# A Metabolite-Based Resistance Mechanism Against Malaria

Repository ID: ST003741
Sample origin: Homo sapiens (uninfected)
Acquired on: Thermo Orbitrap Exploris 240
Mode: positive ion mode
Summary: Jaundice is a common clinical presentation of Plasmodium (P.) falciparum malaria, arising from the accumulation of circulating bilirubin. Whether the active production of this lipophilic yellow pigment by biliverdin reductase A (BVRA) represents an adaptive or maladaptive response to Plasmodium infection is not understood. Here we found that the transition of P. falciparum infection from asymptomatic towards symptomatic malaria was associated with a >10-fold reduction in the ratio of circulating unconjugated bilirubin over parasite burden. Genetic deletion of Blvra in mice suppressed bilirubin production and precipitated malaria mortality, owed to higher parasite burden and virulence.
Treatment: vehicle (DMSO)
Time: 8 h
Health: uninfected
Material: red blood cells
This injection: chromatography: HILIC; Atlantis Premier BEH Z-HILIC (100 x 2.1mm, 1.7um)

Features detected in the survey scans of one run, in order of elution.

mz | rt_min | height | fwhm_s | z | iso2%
708.5106 | 6.96 | 1.1e5 | 19 | 1 | -
194.1173 | 6.98 | 4.1e5 | 5 | - | -
204.1338 | 6.98 | 1.9e5 | 7 | - | -
184.1330 | 6.98 | 1.3e5 | 13 | 1 | -
100.0755 | 6.98 | 1.0e5 | 6 | - | -
204.1034 | 6.98 | 6.6e4 | 7 | - | -
161.0938 | 6.98 | 6.1e4 | 14 | - | -
175.1159 | 6.99 | 5.5e5 | 6 | - | -
88.0755 | 7.01 | 3.5e5 | 11 | - | -
218.1497 | 7.01 | 2.8e5 | 6 | - | -
185.1282 | 7.01 | 1.2e5 | 6 | - | -
106.0861 | 7.01 | 9.2e4 | 20 | - | -
241.1472 | 7.01 | 9.0e4 | 22 | - | -
221.0918 | 7.01 | 6.8e4 | 10 | - | -
125.1071 | 7.01 | 5.9e4 | 107 | - | -
194.1384 | 7.02 | 3.2e5 | 9 | 1 | 8
100.1119 | 7.02 | 1.8e5 | 84 | - | -
225.1207 | 7.02 | 1.2e5 | 6 | - | -
174.1071 | 7.02 | 6.8e4 | 6 | - | -
188.1279 | 7.04 | 4.7e5 | 15 | - | -
184.9853 | 7.04 | 3.3e5 | 11 | - | -
64.0157 | 7.04 | 1.6e5 | 25 | - | -
174.1077 | 7.04 | 7.8e4 | 5 | - | -
74.0784 | 7.06 | 2.2e5 | 5 | - | -
174.1162 | 7.06 | 1.5e5 | 7 | - | -
132.1017 | 7.07 | 5.6e5 | 24 | - | -
175.1438 | 7.07 | 4.1e5 | 10 | 1 | -
374.3009 | 7.07 | 1.1e5 | 29 | - | -
176.1281 | 7.09 | 4.0e5 | 6 | - | -
116.0675 | 7.09 | 2.3e5 | 4 | - | -
175.1093 | 7.09 | 6.3e4 | 8 | - | -
188.1278 | 7.10 | 4.6e5 | 12 | - | -
146.0810 | 7.10 | 4.1e5 | 9 | 1 | -
83.0602 | 7.10 | 2.2e5 | 52 | - | -
196.0942 | 7.10 | 1.1e5 | 9 | - | -
241.1464 | 7.10 | 8.7e4 | 19 | - | -
212.1061 | 7.10 | 7.1e4 | 13 | - | -
212.0681 | 7.10 | 5.8e4 | 9 | - | -
158.0922 | 7.12 | 1.6e5 | 8 | - | -
237.0868 | 7.12 | 6.9e4 | 12 | - | -
120.0838 | 7.13 | 2.5e5 | 10 | - | -
203.2227 | 7.13 | 1.5e5 | 12 | - | -
186.9807 | 7.13 | 1.3e5 | 88 | - | -
186.9435 | 7.13 | 7.2e4 | 8 | - | -
190.9791 | 7.13 | 6.3e4 | 73 | - | -
278.1165 | 7.15 | 1.7e5 | 9 | 1 | -
201.1312 | 7.15 | 1.2e5 | 12 | - | -
160.0343 | 7.15 | 8.1e4 | 7 | - | -
261.1304 | 7.15 | 6.9e4 | 29 | - | -
225.1264 | 7.15 | 5.4e4 | 68 | - | -
163.1156 | 7.16 | 1.8e5 | 4 | - | -
170.9696 | 7.16 | 1.2e5 | 9 | - | -
601.3181 | 7.16 | 7.4e4 | 7 | 1 | -
228.1591 | 7.19 | 8.3e4 | 10 | - | -
194.1172 | 7.21 | 4.4e5 | 6 | - | -
175.1160 | 7.21 | 2.5e5 | 4 | - | -
241.1625 | 7.21 | 9.2e4 | 33 | - | -
113.1071 | 7.24 | 4.1e5 | 5 | - | -
115.1228 | 7.24 | 3.0e5 | 21 | - | -
157.1334 | 7.24 | 7.1e4 | 61 | - | -
170.1173 | 7.26 | 5.0e5 | 8 | 1 | -
184.9852 | 7.26 | 3.1e5 | 6 | - | -
117.1384 | 7.26 | 8.8e4 | 73 | - | -
130.1588 | 7.27 | 3.2e5 | 7 | - | -
188.1281 | 7.27 | 3.1e5 | 4 | - | -
240.1803 | 7.27 | 1.4e5 | 33 | - | -
116.1068 | 7.27 | 6.4e4 | 43 | - | -
185.9831 | 7.29 | 1.7e5 | 20 | - | -
190.1435 | 7.29 | 8.3e4 | 6 | - | -
69.0446 | 7.29 | 7.2e4 | 79 | - | -
84.9110 | 7.30 | 5.3e5 | 3 | - | -
194.1173 | 7.30 | 5.0e5 | 9 | - | -
115.1228 | 7.30 | 3.2e5 | 6 | 1 | -
90.0911 | 7.30 | 1.1e5 | 17 | - | -
162.1022 | 7.30 | 5.7e4 | 5 | - | -
88.0755 | 7.32 | 2.9e5 | 13 | - | -
72.0807 | 7.32 | 2.7e5 | 9 | - | -
173.0782 | 7.32 | 6.3e4 | 16 | - | -
184.0941 | 7.33 | 4.2e5 | 9 | 1 | -
102.1275 | 7.33 | 1.7e5 | 60 | - | -
284.2064 | 7.33 | 1.2e5 | 70 | - | -
162.1052 | 7.33 | 1.1e5 | 7 | - | -
184.9853 | 7.35 | 3.2e5 | 9 | - | -
64.0157 | 7.35 | 2.2e5 | 20 | - | -
162.1065 | 7.35 | 1.9e5 | 7 | - | -
163.1094 | 7.35 | 1.7e5 | 9 | - | -
163.1179 | 7.35 | 7.7e4 | 8 | - | -
198.0758 | 7.35 | 5.9e4 | 8 | - | -
115.1228 | 7.38 | 3.4e5 | 12 | - | -
97.0758 | 7.38 | 1.1e5 | 94 | - | -
214.1435 | 7.38 | 7.3e4 | 14 | - | -
184.1805 | 7.40 | 1.8e5 | 39 | 1 | -
143.1541 | 7.40 | 1.1e5 | 22 | - | -
217.1043 | 7.40 | 1.0e5 | 21 | - | -
156.1493 | 7.40 | 6.0e4 | 22 | - | -
215.1387 | 7.41 | 3.0e5 | 6 | 1 | -
88.0755 | 7.41 | 2.6e5 | 9 | - | -
144.1381 | 7.41 | 7.5e4 | 37 | - | -
165.0578 | 7.41 | 7.4e4 | 9 | - | -
210.1962 | 7.41 | 7.0e4 | 43 | - | -
125.9376 | 7.43 | 1.5e5 | 8 | - | -
189.1231 | 7.43 | 8.6e4 | 12 | - | -
132.1017 | 7.44 | 4.9e5 | 5 | - | -
139.1228 | 7.44 | 3.3e5 | 82 | - | -
114.0912 | 7.44 | 1.3e5 | 57 | - | -
182.1649 | 7.44 | 1.3e5 | 40 | - | -
307.1432 | 7.44 | 8.8e4 | 4 | - | -
145.1697 | 7.44 | 6.1e4 | 37 | - | -
127.9350 | 7.44 | 5.5e4 | 12 | - | -
305.1478 | 7.46 | 2.3e5 | 4 | - | -
103.0386 | 7.46 | 1.9e5 | 4 | - | -
122.9236 | 7.46 | 1.1e5 | 5 | - | -
146.1650 | 7.47 | 5.2e5 | 6 | 1 | -
246.0160 | 7.47 | 4.0e5 | 6 | - | -
258.8988 | 7.47 | 7.6e4 | 4 | - | -
203.2226 | 7.49 | 5.6e5 | 7 | 1 | -
248.0134 | 7.49 | 1.6e5 | 6 | - | -
230.1515 | 7.49 | 1.1e5 | 6 | - | -
233.0782 | 7.50 | 4.3e5 | 9 | 1 | -
102.0911 | 7.50 | 3.9e5 | 5 | - | -
140.9946 | 7.50 | 3.1e5 | 5 | - | -
202.1434 | 7.50 | 2.8e5 | 10 | 1 | -
85.0282 | 7.50 | 1.5e5 | 5 | - | -
246.1081 | 7.50 | 1.2e5 | 6 | - | -
315.1563 | 7.50 | 8.8e4 | 9 | - | -
351.0712 | 7.50 | 6.3e4 | 3 | - | -
190.1434 | 7.52 | 3.2e5 | 6 | 1 | -
321.1305 | 7.52 | 1.6e5 | 13 | - | -
368.2192 | 7.52 | 1.3e5 | 14 | 1 | -
284.0292 | 7.52 | 1.2e5 | 4 | - | -
365.1566 | 7.52 | 8.5e4 | 13 | - | -
289.1407 | 7.52 | 8.3e4 | 12 | - | -
459.3075 | 7.52 | 7.2e4 | 28 | - | -
347.1825 | 7.52 | 6.9e4 | 37 | - | -
401.2658 | 7.52 | 5.8e4 | 31 | - | -
357.2396 | 7.54 | 7.9e4 | 10 | - | -
409.1827 | 7.54 | 6.5e4 | 17 | - | -
445.2919 | 7.54 | 5.8e4 | 29 | - | -
278.1078 | 7.54 | 5.4e4 | 10 | - | -
188.1010 | 7.55 | 3.5e5 | 7 | - | -
165.0543 | 7.55 | 1.3e5 | 9 | - | -
257.9926 | 7.57 | 4.7e5 | 13 | 1 | 15
264.0127 | 7.57 | 1.1e5 | 13 | - | -
489.3180 | 7.57 | 6.2e4 | 27 | - | -
341.9537 | 7.58 | 7.2e4 | 12 | - | -
415.2815 | 7.58 | 6.9e4 | 15 | - | -
547.3597 | 7.58 | 5.9e4 | 22 | - | -
60.3037 | 7.60 | 1.3e5 | 4 | - | -
300.0839 | 7.64 | 3.3e5 | 5 | - | -
338.0398 | 7.64 | 1.4e5 | 5 | - | -
125.9257 | 7.64 | 7.9e4 | 7 | - | -
509.8760 | 7.66 | 6.8e4 | 13 | - | -
230.0786 | 7.67 | 5.2e5 | 6 | - | -
442.7953 | 7.67 | 1.9e5 | 28 | - | -
425.9150 | 7.67 | 1.1e5 | 12 | - | -
836.5943 | 7.67 | 1.1e5 | 12 | - | -
547.7300 | 7.67 | 7.5e4 | 9 | - | -
290.8299 | 7.67 | 6.8e4 | 12 | - | -
290.8552 | 7.69 | 3.8e5 | 9 | - | -
358.8341 | 7.69 | 2.1e5 | 24 | - | -
144.1017 | 7.69 | 1.9e5 | 6 | - | -
206.8789 | 7.69 | 1.8e5 | 9 | - | -
206.8913 | 7.69 | 1.7e5 | 11 | - | -
206.8931 | 7.69 | 1.3e5 | 6 | - | -
190.9116 | 7.69 | 1.2e5 | 26 | - | -
444.7933 | 7.69 | 9.9e4 | 22 | - | -
114.8925 | 7.69 | 8.3e4 | 15 | - | -
460.7581 | 7.69 | 7.6e4 | 7 | - | -
206.8770 | 7.69 | 7.0e4 | 10 | - | -
182.0575 | 7.71 | 2.9e5 | 5 | - | -
292.8339 | 7.71 | 1.1e5 | 9 | - | -
282.8155 | 7.71 | 1.1e5 | 17 | - | -
542.7574 | 7.71 | 6.0e4 | 5 | - | -
878.5748 | 7.72 | 5.2e5 | 10 | 1 | 88
274.8730 | 7.72 | 5.0e5 | 28 | - | -
378.8041 | 7.72 | 4.1e5 | 10 | 1 | -
60.3037 | 7.72 | 4.0e5 | 9 | - | -
798.6102 | 7.72 | 3.4e5 | 9 | 1 | 20
214.0836 | 7.72 | 2.5e5 | 5 | - | -
280.8180 | 7.72 | 2.0e5 | 15 | - | -
112.8955 | 7.72 | 1.9e5 | 17 | - | -
526.7564 | 7.72 | 1.7e5 | 27 | - | -
60.5257 | 7.72 | 1.6e5 | 9 | - | -
882.5714 | 7.72 | 1.4e5 | 11 | 1 | 22
69.6328 | 7.72 | 1.4e5 | 8 | - | -
72.7122 | 7.72 | 1.1e5 | 10 | - | -
354.8159 | 7.72 | 1.0e5 | 21 | - | -
166.9505 | 7.72 | 9.3e4 | 11 | - | -
753.6319 | 7.72 | 8.5e4 | 9 | 1 | 43
448.7404 | 7.72 | 8.0e4 | 14 | - | -
104.0704 | 7.72 | 7.9e4 | 6 | - | -
69.8548 | 7.72 | 6.7e4 | 8 | - | -
78.9619 | 7.72 | 6.0e4 | 6 | - | -
298.0448 | 7.72 | 5.6e4 | 6 | - | -
778.6398 | 7.72 | 5.5e4 | 8 | - | -
714.6488 | 7.74 | 4.6e5 | 9 | 1 | 20
210.8818 | 7.74 | 3.7e5 | 12 | - | -
837.5936 | 7.74 | 1.7e5 | 10 | 1 | 42
548.7243 | 7.74 | 1.4e5 | 9 | - | -
292.8352 | 7.74 | 1.2e5 | 10 | - | -
